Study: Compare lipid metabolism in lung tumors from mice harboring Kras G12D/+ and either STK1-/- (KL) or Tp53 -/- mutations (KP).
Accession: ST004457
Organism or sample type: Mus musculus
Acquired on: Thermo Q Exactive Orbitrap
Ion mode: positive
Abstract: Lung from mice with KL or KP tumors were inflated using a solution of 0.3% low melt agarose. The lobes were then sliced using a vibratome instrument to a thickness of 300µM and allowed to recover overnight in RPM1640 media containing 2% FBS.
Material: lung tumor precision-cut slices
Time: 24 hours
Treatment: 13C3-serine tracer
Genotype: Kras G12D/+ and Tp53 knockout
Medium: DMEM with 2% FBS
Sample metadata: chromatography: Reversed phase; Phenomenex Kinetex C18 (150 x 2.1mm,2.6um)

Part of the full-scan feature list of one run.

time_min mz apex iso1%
12.20 692.522 1.4e7 50
12.20 1472.048 1.2e7 102
12.21 742.574 9.4e7 45
12.21 1502.147 2.9e7 82
12.21 727.536 1.4e7 -
12.22 724.528 6.6e8 46
12.22 1448.048 4.0e7 93
12.23 706.574 9.0e6 -
12.24 768.589 2.3e8 48
12.24 1424.048 8.8e6 100
12.24 757.622 8.3e6 53
12.25 1494.147 9.9e7 95
12.25 700.527 9.0e7 42
12.25 1484.105 4.6e7 102
12.25 1528.167 2.6e7 89
12.25 1504.163 1.8e7 67
12.25 1451.064 1.1e7 -
12.26 744.590 1.0e8 46
12.26 774.542 2.3e7 54
12.27 760.585 2.0e9 47
12.27 1520.163 1.5e8 91
12.27 1461.105 1.4e7 60
12.28 818.605 1.4e7 60
12.29 1487.122 2.2e7 42
12.30 726.543 2.0e8 45
12.30 1570.178 1.4e7 97
12.30 1478.115 1.3e7 91
12.30 1510.120 1.1e7 90
12.31 718.538 1.7e8 44
12.32 702.544 2.7e7 45
12.33 750.543 1.3e8 48
12.33 1554.182 8.3e6 91
12.33 542.542 7.7e6 43
12.34 794.605 1.2e8 52
12.34 733.622 2.2e7 57
12.34 540.535 2.2e7 52
12.34 783.637 1.7e7 47
12.37 947.780 3.4e7 58
12.37 944.770 1.9e7 69
12.37 714.619 1.8e7 53
12.37 1594.178 8.5e6 89
12.38 834.600 2.6e8 54
12.38 752.559 5.4e7 47
12.38 803.632 4.0e7 50
12.38 770.606 2.7e7 54
12.38 812.654 1.7e7 57
12.39 792.553 2.0e8 54
12.40 795.628 9.2e6 64
12.41 1544.162 1.1e7 86
12.42 748.585 7.3e7 45
12.42 1620.194 1.8e7 102
12.43 810.600 7.6e8 51
12.44 1596.194 3.2e7 102
12.45 786.600 9.0e8 48
12.45 1528.169 4.1e7 99
12.45 1572.193 2.5e7 95
12.45 1578.145 1.3e7 111
12.45 768.554 4.3e8 49
12.45 1554.145 2.0e7 94
12.45 1536.098 1.4e7 101
12.45 721.582 1.1e7 -
12.47 718.575 1.2e9 45
12.47 809.653 6.6e7 55
12.47 1504.168 6.3e7 101
12.47 1486.121 1.7e7 102
12.47 1452.137 1.1e7 82
12.48 1436.142 5.4e7 90
12.48 738.543 1.5e7 44
12.48 1512.096 1.2e7 94
12.49 744.554 1.9e8 45
12.49 1462.121 1.0e7 100
12.51 1438.154 3.6e7 72
12.51 677.531 1.8e7 19
12.51 1531.188 8.2e6 -
12.51 728.560 7.6e6 -
12.52 1454.148 8.2e6 69
12.53 676.527 4.4e7 -
12.53 1440.169 2.1e7 67
12.54 720.589 7.6e8 42
12.55 836.616 7.2e7 52
12.55 794.569 4.8e7 54
12.55 829.678 8.4e6 48
12.55 740.558 7.8e6 43
12.55 742.573 7.5e6 54
12.56 774.600 4.5e7 48
12.56 737.585 1.6e7 41
12.57 779.632 6.8e7 48
12.59 744.590 1.7e8 45
12.59 550.628 1.4e7 -
12.59 684.203 7.7e6 45
12.59 829.647 2.2e7 58
12.61 702.543 4.5e8 43
12.61 1404.080 1.8e7 89
12.62 870.754 3.0e7 63
12.62 1454.095 9.5e6 90
12.63 754.564 1.8e7 19
12.64 873.764 2.5e7 62
12.65 746.605 3.3e8 45
12.66 706.540 1.7e7 54
12.66 608.525 1.1e7 40
12.66 818.605 3.4e7 52
12.67 812.616 2.4e8 51
12.67 663.454 2.1e8 47
12.67 704.559 9.2e7 47
12.67 680.480 1.6e7 46
12.67 862.632 1.1e7 60
12.68 759.637 1.2e8 47
12.68 796.621 9.6e7 52
12.68 770.569 5.8e7 51
12.69 776.558 1.7e8 49
12.70 755.579 2.5e7 -
12.71 682.540 3.2e7 42
12.71 548.540 1.9e7 42
12.71 566.550 1.3e7 42
12.73 720.555 1.4e7 49
12.73 824.616 8.2e6 50
12.74 762.600 8.8e8 47
12.74 794.605 9.4e7 50
12.74 820.621 2.5e7 -
12.74 1524.195 2.3e7 91
12.74 784.583 1.0e7 48
12.75 794.709 2.5e7 45
12.75 800.616 1.2e7 47
12.76 1514.152 1.4e7 89
12.77 752.559 3.7e8 48
12.77 821.624 1.2e7 -
12.77 1504.111 1.0e7 99
12.78 778.574 5.2e7 48
12.78 558.509 2.9e7 36
12.78 658.540 2.7e7 42
12.78 732.590 1.6e7 49
12.79 728.559 6.3e7 46
12.79 770.605 3.4e7 52
12.79 822.637 1.9e7 -
12.79 523.472 6.7e7 39
12.81 823.640 9.9e6 33
12.81 581.599 7.8e6 39
12.82 634.540 2.4e7 44
12.83 785.653 1.4e8 51
12.83 754.574 1.2e8 52
12.83 772.621 4.1e7 49
12.86 788.616 6.8e8 49
12.86 746.570 3.1e8 47
12.86 730.575 1.4e7 52
12.86 605.550 7.9e6 48
12.86 1534.178 7.8e6 77
12.87 1576.225 1.6e7 104
12.88 838.631 9.6e7 52
12.88 808.666 1.4e7 63
12.88 1599.278 1.2e7 108
12.89 796.585 7.7e7 55
12.91 811.669 1.1e9 54
12.93 761.653 1.6e7 55
12.93 815.680 7.7e6 26
12.95 584.525 4.4e7 35
12.95 833.650 1.3e7 56
12.96 549.488 6.0e7 39
12.96 568.566 8.1e6 58
12.99 831.694 2.4e7 49
12.99 757.707 1.7e7 50
12.99 828.691 9.3e6 56
13.00 658.540 9.4e7 48
13.00 849.764 6.9e7 53
13.00 641.514 1.2e7 47
13.01 772.585 2.0e7 47
13.01 773.653 1.8e7 48
13.01 788.671 8.6e6 49
13.02 814.631 1.5e8 50
13.03 846.754 8.3e7 58
13.07 758.221 1.0e7 64
13.07 790.559 8.3e6 -
13.07 837.684 2.2e7 53
13.07 776.616 1.0e7 43
13.08 798.637 9.1e6 44
13.09 704.559 1.4e7 45
13.10 634.540 1.1e8 43
13.10 617.514 2.6e7 45
13.11 599.503 1.5e7 38
13.11 822.600 1.2e7 45
13.13 923.780 1.8e8 58
13.13 746.605 7.2e7 46
13.13 864.647 1.6e7 55
13.13 971.789 1.6e7 38
13.14 644.597 5.2e7 45
13.14 626.587 4.1e7 45
13.14 684.556 2.6e7 47
13.14 870.754 1.1e7 59
13.14 610.540 1.8e8 40
13.14 920.770 1.5e8 64
13.14 799.668 4.9e7 48
13.14 615.495 1.3e7 42
13.14 822.636 1.1e7 59
13.14 593.514 8.5e6 41
13.15 575.503 1.0e8 39
13.15 840.647 2.6e7 -
13.18 970.785 2.3e7 -
13.18 973.795 2.0e7 60
13.18 841.651 1.3e7 31
13.19 748.621 5.3e7 45
13.19 802.632 1.1e7 59
